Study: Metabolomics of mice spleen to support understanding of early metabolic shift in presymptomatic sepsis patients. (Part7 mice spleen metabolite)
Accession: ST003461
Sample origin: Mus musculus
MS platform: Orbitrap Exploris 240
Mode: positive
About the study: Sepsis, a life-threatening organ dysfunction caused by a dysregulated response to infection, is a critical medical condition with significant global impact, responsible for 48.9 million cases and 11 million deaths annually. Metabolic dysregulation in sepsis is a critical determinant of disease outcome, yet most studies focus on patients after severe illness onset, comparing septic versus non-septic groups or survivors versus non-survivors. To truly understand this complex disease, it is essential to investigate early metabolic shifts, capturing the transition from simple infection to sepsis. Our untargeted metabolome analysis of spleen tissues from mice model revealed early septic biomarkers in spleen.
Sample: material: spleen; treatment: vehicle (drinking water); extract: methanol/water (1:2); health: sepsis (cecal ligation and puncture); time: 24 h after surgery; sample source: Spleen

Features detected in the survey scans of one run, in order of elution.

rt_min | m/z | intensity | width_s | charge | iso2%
5.23 | 272.124 | 2.0e5 | 3 | - | -
5.24 | 211.105 | 1.0e6 | 3 | - | -
5.24 | 638.384 | 1.8e5 | 3 | - | -
5.24 | 308.213 | 1.8e5 | 3 | - | -
5.24 | 431.214 | 1.6e5 | 3 | - | -
5.24 | 389.251 | 1.5e5 | 3 | - | -
5.24 | 215.103 | 1.3e5 | 5 | - | -
5.26 | 177.102 | 8.3e5 | 3 | - | -
5.26 | 302.182 | 6.8e5 | 3 | - | -
5.26 | 456.220 | 6.6e5 | 3 | - | -
5.26 | 153.054 | 6.1e5 | 3 | - | -
5.26 | 375.260 | 5.0e5 | 3 | - | -
5.26 | 429.188 | 3.4e5 | 3 | - | -
5.26 | 365.218 | 3.2e5 | 3 | - | -
5.26 | 357.250 | 2.7e5 | 4 | 1 | -
5.26 | 385.238 | 2.3e5 | 3 | 2 | -
5.26 | 513.963 | 2.2e5 | 3 | - | -
5.26 | 354.214 | 1.9e5 | 3 | - | -
5.26 | 629.326 | 1.6e5 | 3 | - | -
5.26 | 638.184 | 1.3e5 | 5 | - | -
5.27 | 335.151 | 1.0e6 | 3 | 2 | -
5.27 | 306.060 | 7.4e5 | 4 | - | -
5.27 | 283.129 | 6.9e5 | 3 | - | -
5.27 | 153.041 | 5.6e5 | 3 | - | -
5.27 | 324.192 | 5.4e5 | 3 | - | -
5.27 | 135.030 | 4.0e5 | 3 | - | -
5.27 | 669.295 | 3.2e5 | 2 | - | -
5.27 | 345.213 | 2.5e5 | 3 | - | -
5.27 | 597.123 | 2.5e5 | 3 | - | -
5.27 | 368.029 | 2.3e5 | 3 | - | -
5.27 | 430.314 | 2.2e5 | 3 | - | -
5.27 | 110.035 | 2.0e5 | 3 | - | -
5.27 | 239.648 | 1.6e5 | 3 | - | -
5.27 | 167.056 | 1.4e5 | 3 | - | -
5.28 | 120.066 | 6.3e5 | 3 | - | -
5.28 | 241.116 | 5.3e5 | 3 | - | -
5.28 | 260.161 | 5.2e5 | 3 | - | -
5.28 | 201.123 | 3.2e5 | 3 | - | -
5.28 | 709.622 | 3.1e5 | 4 | - | -
5.28 | 288.155 | 3.0e5 | 3 | - | -
5.28 | 215.660 | 3.0e5 | 3 | - | -
5.28 | 447.269 | 3.0e5 | 3 | 2 | -
5.28 | 709.822 | 2.5e5 | 3 | - | -
5.28 | 165.031 | 2.3e5 | 8 | - | -
5.28 | 171.113 | 2.0e5 | 3 | - | -
5.28 | 710.023 | 1.9e5 | 3 | - | -
5.28 | 591.686 | 1.7e5 | 3 | - | -
5.29 | 364.743 | 9.0e5 | 3 | 2 | -
5.29 | 327.190 | 2.5e5 | 3 | - | -
5.30 | 260.197 | 5.2e5 | 3 | - | -
5.30 | 359.240 | 4.8e5 | 5 | 1 | -
5.30 | 333.192 | 4.7e5 | 3 | - | -
5.30 | 245.100 | 4.1e5 | 7 | - | -
5.30 | 346.197 | 3.1e5 | 3 | - | -
5.30 | 279.690 | 1.6e5 | 3 | - | -
5.30 | 449.759 | 1.3e5 | 3 | - | -
5.31 | 373.701 | 1.4e6 | 3 | 2 | -
5.31 | 229.663 | 5.1e5 | 3 | - | -
5.31 | 469.965 | 2.6e5 | 3 | 3 | -
5.31 | 235.111 | 2.4e5 | 3 | - | -
5.31 | 661.316 | 2.3e5 | 3 | 1 | -
5.31 | 387.272 | 1.8e5 | 3 | - | -
5.32 | 320.175 | 1.4e6 | 3 | - | -
5.32 | 239.137 | 8.1e5 | 3 | - | -
5.32 | 367.884 | 7.0e5 | 3 | 3 | -
5.32 | 433.302 | 4.8e5 | 3 | - | -
5.32 | 414.271 | 3.1e5 | 3 | - | -
5.32 | 483.286 | 2.7e5 | 3 | 2 | -
5.32 | 331.234 | 2.4e5 | 3 | - | -
5.32 | 361.245 | 1.9e5 | 3 | - | -
5.32 | 317.079 | 1.7e5 | 3 | - | -
5.32 | 199.144 | 1.5e5 | 3 | - | -
5.32 | 218.152 | 1.5e5 | 3 | - | -
5.32 | 402.246 | 1.3e5 | 3 | - | -
5.33 | 192.138 | 8.9e5 | 5 | 1 | -
5.33 | 723.829 | 6.1e5 | 3 | - | -
5.33 | 724.231 | 4.1e5 | 4 | - | -
5.33 | 375.239 | 3.9e5 | 3 | - | -
5.33 | 274.140 | 3.4e5 | 3 | - | -
5.33 | 724.432 | 2.6e5 | 3 | - | -
5.33 | 749.433 | 2.4e5 | 3 | - | -
5.33 | 749.633 | 2.1e5 | 3 | - | -
5.33 | 603.359 | 2.0e5 | 3 | - | -
5.33 | 749.834 | 1.6e5 | 3 | - | -
5.33 | 749.233 | 1.6e5 | 3 | - | -
5.33 | 750.036 | 1.3e5 | 3 | - | -
5.35 | 359.229 | 7.8e5 | 3 | - | -
5.35 | 539.327 | 7.1e5 | 3 | 3 | -
5.35 | 724.030 | 7.1e5 | 3 | - | -
5.35 | 388.256 | 6.0e5 | 3 | - | -
5.35 | 116.071 | 5.9e5 | 4 | - | -
5.35 | 375.188 | 5.3e5 | 3 | - | -
5.35 | 153.041 | 4.3e5 | 3 | - | -
5.35 | 543.998 | 3.6e5 | 3 | 3 | -
5.35 | 723.629 | 3.2e5 | 3 | - | -
5.35 | 462.785 | 3.0e5 | 3 | - | -
5.35 | 285.083 | 2.9e5 | 3 | - | -
5.35 | 713.620 | 2.6e5 | 4 | - | -
5.35 | 307.065 | 2.6e5 | 3 | - | -
5.35 | 714.021 | 2.5e5 | 3 | - | -
5.35 | 430.277 | 2.3e5 | 4 | - | -
5.35 | 713.820 | 2.2e5 | 3 | - | -
5.35 | 193.131 | 2.2e5 | 3 | - | -
5.35 | 594.851 | 2.0e5 | 4 | 2 | -
5.35 | 603.526 | 1.9e5 | 3 | - | -
5.35 | 347.192 | 1.8e5 | 3 | - | -
5.35 | 518.265 | 1.8e5 | 4 | - | -
5.35 | 397.220 | 1.7e5 | 3 | - | -
5.35 | 904.785 | 1.6e5 | 3 | - | -
5.35 | 385.256 | 1.4e5 | 5 | - | -
5.35 | 317.182 | 1.4e5 | 4 | - | -
5.35 | 625.945 | 1.3e5 | 3 | - | -
5.36 | 201.123 | 1.3e6 | 3 | - | -
5.36 | 362.086 | 8.3e5 | 3 | - | -
5.36 | 363.753 | 5.8e5 | 3 | - | -
5.36 | 350.219 | 5.2e5 | 3 | - | -
5.36 | 389.250 | 5.1e5 | 3 | - | -
5.36 | 776.461 | 4.9e5 | 3 | 2 | -
5.36 | 292.169 | 4.4e5 | 3 | - | -
5.36 | 535.949 | 3.8e5 | 3 | - | -
5.36 | 297.108 | 3.8e5 | 3 | - | -
5.36 | 373.256 | 3.5e5 | 2 | - | -
5.36 | 130.086 | 3.2e5 | 3 | - | -
5.36 | 501.267 | 3.0e5 | 3 | - | -
5.36 | 311.124 | 3.0e5 | 3 | - | -
5.36 | 293.113 | 2.8e5 | 3 | - | -
5.36 | 572.988 | 2.4e5 | 3 | - | -
5.36 | 446.016 | 2.3e5 | 3 | - | -
5.36 | 391.183 | 1.8e5 | 3 | - | -
5.36 | 368.073 | 1.8e5 | 3 | - | -
5.36 | 388.734 | 1.6e5 | 3 | 2 | -
5.36 | 436.256 | 1.4e5 | 3 | - | -
5.37 | 267.643 | 1.3e6 | 3 | 2 | -
5.37 | 391.711 | 9.1e5 | 3 | 2 | -
5.37 | 279.134 | 7.2e5 | 3 | - | -
5.37 | 294.689 | 6.0e5 | 3 | - | -
5.37 | 534.278 | 5.8e5 | 3 | - | -
5.37 | 316.127 | 5.5e5 | 3 | - | -
5.37 | 572.324 | 3.2e5 | 3 | - | -
5.37 | 594.685 | 3.2e5 | 3 | 3 | -
5.37 | 290.160 | 2.8e5 | 3 | - | -
5.37 | 291.119 | 2.7e5 | 3 | - | -
5.37 | 429.745 | 2.1e5 | 3 | - | -
5.37 | 429.495 | 1.6e5 | 3 | - | -
5.37 | 375.260 | 1.3e5 | 2 | - | -
5.38 | 499.239 | 4.7e5 | 3 | - | -
5.38 | 584.801 | 4.6e5 | 3 | 2 | -
5.38 | 276.180 | 4.5e5 | 3 | - | -
5.38 | 290.171 | 3.0e5 | 3 | - | -
5.38 | 266.092 | 3.0e5 | 3 | - | -
5.38 | 692.416 | 2.7e5 | 3 | - | -
5.38 | 531.176 | 2.7e5 | 3 | - | -
5.38 | 275.125 | 2.2e5 | 2 | - | -
5.38 | 451.787 | 2.2e5 | 3 | - | -
5.38 | 162.076 | 2.0e5 | 3 | - | -
5.38 | 692.216 | 1.6e5 | 3 | - | -
5.38 | 90.055 | 1.4e5 | 4 | - | -
5.38 | 363.690 | 1.4e5 | 3 | - | -
5.39 | 331.234 | 8.8e5 | 3 | - | -
5.39 | 565.761 | 3.6e5 | 3 | - | -
5.39 | 250.144 | 2.7e5 | 7 | - | -
5.39 | 442.277 | 2.4e5 | 3 | - | -
5.39 | 271.182 | 2.3e5 | 4 | - | -
5.39 | 734.030 | 2.2e5 | 3 | - | -
5.39 | 276.108 | 1.9e5 | 9 | - | -
5.39 | 402.271 | 1.8e5 | 2 | - | -
5.39 | 577.181 | 1.5e5 | 3 | - | -
5.39 | 461.760 | 1.4e5 | 5 | - | -
5.40 | 366.213 | 3.7e5 | 3 | - | -
5.40 | 459.256 | 2.8e5 | 3 | - | -
5.40 | 517.262 | 2.8e5 | 3 | - | -
5.40 | 734.230 | 1.8e5 | 3 | - | -
5.40 | 733.828 | 1.6e5 | 4 | - | -
5.41 | 411.224 | 7.6e5 | 3 | 2 | -
5.41 | 359.265 | 5.8e5 | 3 | - | -
5.41 | 490.786 | 4.2e5 | 3 | 2 | -
5.41 | 455.261 | 3.7e5 | 3 | 2 | -
5.41 | 456.251 | 1.5e5 | 3 | 3 | -
5.42 | 278.117 | 5.6e5 | 3 | - | -
5.42 | 485.359 | 3.7e5 | 3 | - | -
5.42 | 407.229 | 2.0e5 | 6 | - | -
5.42 | 683.876 | 1.9e5 | 4 | 2 | -
5.43 | 282.142 | 7.3e5 | 3 | - | -
5.43 | 345.250 | 3.4e5 | 3 | - | -
5.43 | 144.065 | 2.6e5 | 3 | - | -
5.43 | 343.198 | 2.0e5 | 3 | - | -
5.43 | 161.092 | 2.0e5 | 3 | - | -
5.45 | 462.756 | 1.2e6 | 3 | 2 | -
5.45 | 820.482 | 8.6e5 | 3 | - | -
5.45 | 820.231 | 7.8e5 | 3 | 2 | -
5.45 | 656.587 | 6.0e5 | 3 | - | -
5.45 | 656.387 | 5.2e5 | 3 | - | -
5.45 | 819.980 | 4.6e5 | 3 | 1 | -
5.45 | 656.186 | 4.6e5 | 3 | 1 | -
5.45 | 706.423 | 4.0e5 | 3 | - | -
5.45 | 225.087 | 4.0e5 | 3 | - | -
5.45 | 656.788 | 3.9e5 | 3 | - | -
5.45 | 298.115 | 3.9e5 | 3 | - | -
5.45 | 337.080 | 2.9e5 | 3 | - | -
5.45 | 706.623 | 2.8e5 | 4 | - | -
5.45 | 349.659 | 2.5e5 | 3 | - | -
5.45 | 583.284 | 2.2e5 | 3 | - | -
5.45 | 848.733 | 2.1e5 | 3 | 2 | -
5.45 | 732.428 | 1.9e5 | 3 | - | -
5.45 | 848.983 | 1.9e5 | 3 | - | -
5.45 | 732.027 | 1.8e5 | 3 | - | -
5.45 | 696.213 | 1.7e5 | 3 | - | -
5.45 | 696.413 | 1.7e5 | 3 | - | -
5.45 | 656.988 | 1.7e5 | 3 | - | -
5.45 | 167.082 | 1.6e5 | 3 | - | -
5.45 | 706.222 | 1.6e5 | 3 | - | -
5.45 | 580.346 | 1.6e5 | 2 | - | -
5.45 | 235.111 | 1.6e5 | 3 | - | -
5.46 | 274.091 | 6.3e5 | 3 | - | -
5.46 | 546.987 | 4.3e5 | 3 | 3 | -
5.46 | 391.201 | 4.2e5 | 3 | - | -
5.46 | 706.824 | 3.3e5 | 4 | - | -
5.46 | 241.118 | 3.3e5 | 3 | - | -
5.46 | 495.286 | 3.2e5 | 3 | 2 | -
5.46 | 296.116 | 2.5e5 | 3 | - | -
5.46 | 728.032 | 2.5e5 | 3 | - | -
5.46 | 467.259 | 2.2e5 | 3 | - | -
5.46 | 732.227 | 2.1e5 | 3 | - | -
5.46 | 318.202 | 2.0e5 | 4 | - | -
5.46 | 728.233 | 1.8e5 | 3 | - | -
5.46 | 607.029 | 1.7e5 | 3 | - | -
5.46 | 488.734 | 1.5e5 | 3 | - | -
5.46 | 137.059 | 1.5e5 | 3 | - | -
5.46 | 606.527 | 1.4e5 | 3 | 3 | -
5.46 | 259.129 | 1.4e5 | 3 | - | -
5.46 | 186.056 | 1.3e5 | 3 | - | -
5.47 | 465.292 | 8.4e5 | 3 | 2 | -
5.47 | 338.171 | 7.5e5 | 3 | - | -
5.47 | 360.701 | 5.3e5 | 3 | - | -
5.47 | 288.203 | 4.2e5 | 3 | - | -
5.47 | 606.694 | 3.2e5 | 3 | 2 | -
5.47 | 727.832 | 2.0e5 | 5 | - | -
5.47 | 359.228 | 1.7e5 | 2 | - | -
5.47 | 728.433 | 1.6e5 | 3 | - | -
5.48 | 247.129 | 1.0e6 | 3 | - | -
5.48 | 361.199 | 9.4e5 | 3 | - | -
5.48 | 493.644 | 7.7e5 | 3 | 3 | -
5.48 | 512.651 | 3.4e5 | 3 | 3 | -
5.48 | 620.010 | 2.4e5 | 3 | 3 | -
5.48 | 138.128 | 1.6e5 | 5 | - | -
5.49 | 340.198 | 3.9e5 | 3 | - | -
5.49 | 553.815 | 1.5e5 | 3 | 2 | -
5.49 | 256.176 | 1.5e5 | 3 | - | -
5.49 | 716.824 | 1.5e5 | 3 | - | -
5.50 | 418.266 | 7.0e5 | 3 | - | -
5.50 | 342.159 | 3.6e5 | 3 | - | -
5.50 | 239.149 | 2.3e5 | 3 | - | -
5.50 | 716.624 | 1.7e5 | 3 | - | -
5.50 | 825.230 | 1.7e5 | 3 | - | -
5.51 | 288.192 | 1.3e6 | 3 | 1 | -
5.51 | 320.175 | 9.2e5 | 3 | - | -
5.51 | 219.134 | 8.0e5 | 3 | - | -
5.51 | 252.159 | 7.5e5 | 5 | 1 | -
5.51 | 472.949 | 7.1e5 | 3 | 3 | -
5.51 | 310.140 | 4.9e5 | 3 | - | -
5.51 | 708.920 | 4.4e5 | 3 | 2 | -
5.51 | 199.144 | 4.1e5 | 3 | - | -
5.51 | 389.690 | 4.0e5 | 3 | 2 | -
5.51 | 775.068 | 3.9e5 | 3 | 3 | -
5.51 | 310.175 | 3.3e5 | 3 | - | -
5.51 | 581.803 | 3.1e5 | 3 | - | -
5.51 | 373.706 | 2.8e5 | 3 | - | -
5.51 | 567.678 | 2.7e5 | 3 | 3 | -
5.51 | 581.553 | 2.5e5 | 3 | 2 | -
5.51 | 497.274 | 1.9e5 | 3 | - | -
5.51 | 434.280 | 1.7e5 | 3 | - | -
5.51 | 662.697 | 1.7e5 | 3 | 3 | -
5.51 | 355.198 | 1.6e5 | 5 | - | -
5.51 | 644.302 | 1.5e5 | 3 | - | -
5.51 | 748.643 | 1.4e5 | 3 | - | -
5.51 | 332.122 | 1.4e5 | 2 | - | -
5.52 | 416.227 | 1.5e6 | 2 | - | -
5.52 | 402.271 | 6.8e5 | 3 | - | -
5.52 | 563.005 | 6.7e5 | 3 | 3 | -
5.52 | 157.110 | 5.4e5 | 3 | - | -
5.52 | 196.118 | 4.7e5 | 3 | - | -
5.52 | 387.272 | 3.4e5 | 3 | - | -
5.52 | 788.207 | 2.9e5 | 3 | - | -
5.52 | 748.443 | 2.8e5 | 3 | - | -
5.52 | 748.242 | 2.4e5 | 3 | - | -
5.52 | 137.087 | 2.2e5 | 3 | - | -
5.52 | 530.954 | 2.1e5 | 3 | 3 | -
5.52 | 748.042 | 2.1e5 | 4 | - | -
5.52 | 303.166 | 2.0e5 | 3 | - | -
5.52 | 322.653 | 2.0e5 | 3 | - | -
5.52 | 690.884 | 1.9e5 | 3 | - | -
5.52 | 156.104 | 1.9e5 | 3 | - | -
5.52 | 630.968 | 1.7e5 | 4 | - | -
5.52 | 126.118 | 1.6e5 | 3 | - | -
5.52 | 290.171 | 1.5e5 | 4 | - | -
5.52 | 934.800 | 1.5e5 | 3 | 2 | -
5.52 | 460.925 | 1.3e5 | 3 | - | -
5.53 | 81.033 | 1.2e6 | 3 | - | -
5.53 | 281.053 | 1.1e6 | 3 | 1 | -
5.53 | 117.055 | 1.1e6 | 3 | - | -
5.53 | 99.044 | 6.6e5 | 3 | - | -
5.53 | 343.022 | 3.1e5 | 3 | - | -
5.53 | 225.087 | 2.4e5 | 3 | - | -
5.53 | 69.034 | 2.4e5 | 3 | - | -
5.53 | 359.241 | 2.0e5 | 8 | - | -
5.53 | 359.228 | 1.8e5 | 3 | - | -
5.53 | 556.679 | 1.7e5 | 3 | - | -
5.53 | 442.947 | 1.4e5 | 4 | - | -
5.55 | 276.155 | 1.9e5 | 3 | - | -
5.55 | 710.827 | 1.6e5 | 4 | - | -
5.55 | 818.417 | 1.6e5 | 3 | - | -
5.55 | 298.137 | 1.6e5 | 3 | - | -
5.55 | 286.176 | 1.5e5 | 4 | - | -
5.55 | 689.346 | 1.5e5 | 5 | - | -
5.55 | 613.813 | 1.3e5 | 3 | - | -
5.56 | 215.139 | 1.3e6 | 6 | 1 | -
5.56 | 260.160 | 1.0e6 | 3 | - | -
5.56 | 251.106 | 8.6e5 | 3 | - | -
5.56 | 255.132 | 7.1e5 | 3 | - | -
5.56 | 227.139 | 6.6e5 | 3 | - | -
5.56 | 171.113 | 6.4e5 | 3 | - | -
5.56 | 282.142 | 4.5e5 | 3 | - | -
5.56 | 474.304 | 4.1e5 | 3 | - | -
5.56 | 209.102 | 3.8e5 | 3 | - | -
5.56 | 408.176 | 3.5e5 | 3 | - | -
5.56 | 509.314 | 3.1e5 | 3 | 3 | -
5.56 | 157.097 | 2.3e5 | 3 | - | -
5.56 | 710.425 | 1.8e5 | 4 | - | -
5.56 | 429.731 | 1.8e5 | 3 | - | -
5.56 | 403.230 | 1.7e5 | 3 | - | -
5.57 | 373.281 | 1.0e6 | 3 | 1 | -
5.57 | 134.081 | 9.1e5 | 3 | - | -
5.57 | 565.675 | 8.5e5 | 3 | 3 | -
5.57 | 246.145 | 4.8e5 | 4 | - | -
5.57 | 512.775 | 4.3e5 | 3 | - | -
5.57 | 421.256 | 3.9e5 | 3 | - | -
5.57 | 268.127 | 3.0e5 | 3 | - | -
5.57 | 676.387 | 2.6e5 | 3 | 3 | -
5.57 | 317.182 | 1.9e5 | 3 | - | -
5.57 | 848.510 | 1.8e5 | 3 | - | -
5.58 | 188.068 | 1.2e6 | 3 | - | -
5.58 | 406.680 | 1.0e6 | 3 | 2 | -
5.58 | 349.167 | 9.9e5 | 3 | 2 | -
5.58 | 149.060 | 9.2e5 | 3 | - | -
5.58 | 697.326 | 8.5e5 | 3 | - | -
5.58 | 266.011 | 7.8e5 | 4 | - | -
5.58 | 131.049 | 6.3e5 | 3 | - | -
5.58 | 566.654 | 5.3e5 | 3 | 3 | -
5.58 | 634.336 | 4.5e5 | 3 | 2 | -
5.58 | 385.085 | 3.7e5 | 3 | - | -
5.58 | 373.208 | 3.0e5 | 3 | - | -
5.58 | 86.183 | 3.0e5 | 2 | - | -
5.58 | 103.054 | 2.8e5 | 3 | - | -
5.58 | 86.161 | 2.3e5 | 2 | - | -
5.58 | 86.206 | 2.0e5 | 2 | - | -
5.58 | 699.361 | 2.0e5 | 3 | - | -
5.58 | 405.228 | 1.6e5 | 3 | - | -
5.58 | 485.309 | 1.4e5 | 3 | - | -
5.58 | 107.049 | 1.3e5 | 3 | - | -
5.59 | 350.184 | 9.4e5 | 3 | 2 | -
5.59 | 436.256 | 8.2e5 | 3 | - | -
5.59 | 80.049 | 7.5e5 | 128 | - | -
5.59 | 373.256 | 5.9e5 | 3 | - | -
5.59 | 271.109 | 4.7e5 | 3 | - | -
5.59 | 150.058 | 4.7e5 | 2 | - | -
5.59 | 247.111 | 4.1e5 | 10 | - | -
5.59 | 390.214 | 3.7e5 | 3 | - | -
5.59 | 974.801 | 3.3e5 | 3 | - | -
5.59 | 819.245 | 3.3e5 | 3 | - | -
5.59 | 819.446 | 3.2e5 | 3 | - | -
5.59 | 819.045 | 2.7e5 | 3 | - | -
5.59 | 819.646 | 2.7e5 | 3 | - | -
5.59 | 208.133 | 2.3e5 | 5 | - | -
5.59 | 522.984 | 1.9e5 | 3 | - | -
5.59 | 972.561 | 1.5e5 | 3 | 2 | -
5.60 | 646.373 | 1.4e6 | 3 | 3 | -
5.60 | 646.540 | 1.3e6 | 4 | - | -
5.60 | 786.230 | 9.4e5 | 3 | 1 | -
5.60 | 786.430 | 8.6e5 | 3 | 1 | -
5.60 | 780.244 | 7.7e5 | 3 | - | -
5.60 | 545.810 | 7.6e5 | 3 | 2 | -
5.60 | 780.042 | 6.9e5 | 3 | - | -
5.60 | 646.206 | 6.7e5 | 4 | - | -
5.60 | 778.249 | 6.6e5 | 3 | - | -
5.60 | 778.449 | 6.6e5 | 3 | - | -
5.60 | 786.631 | 6.4e5 | 4 | - | -
5.60 | 646.874 | 6.2e5 | 3 | - | -
5.60 | 778.651 | 5.7e5 | 3 | - | -
5.60 | 86.184 | 5.4e5 | 2 | - | -
5.60 | 779.842 | 5.4e5 | 4 | 1 | -
5.60 | 424.230 | 5.3e5 | 3 | - | -
5.60 | 786.832 | 4.8e5 | 4 | - | -
5.60 | 86.162 | 4.8e5 | 2 | - | -
5.60 | 364.209 | 4.7e5 | 3 | - | -
5.60 | 786.028 | 4.7e5 | 3 | 1 | -
5.60 | 780.445 | 4.0e5 | 3 | - | -
5.60 | 452.740 | 3.9e5 | 3 | 2 | -
5.60 | 86.206 | 3.8e5 | 2 | - | -
5.60 | 778.851 | 3.5e5 | 3 | - | -
5.60 | 974.552 | 3.2e5 | 3 | - | -
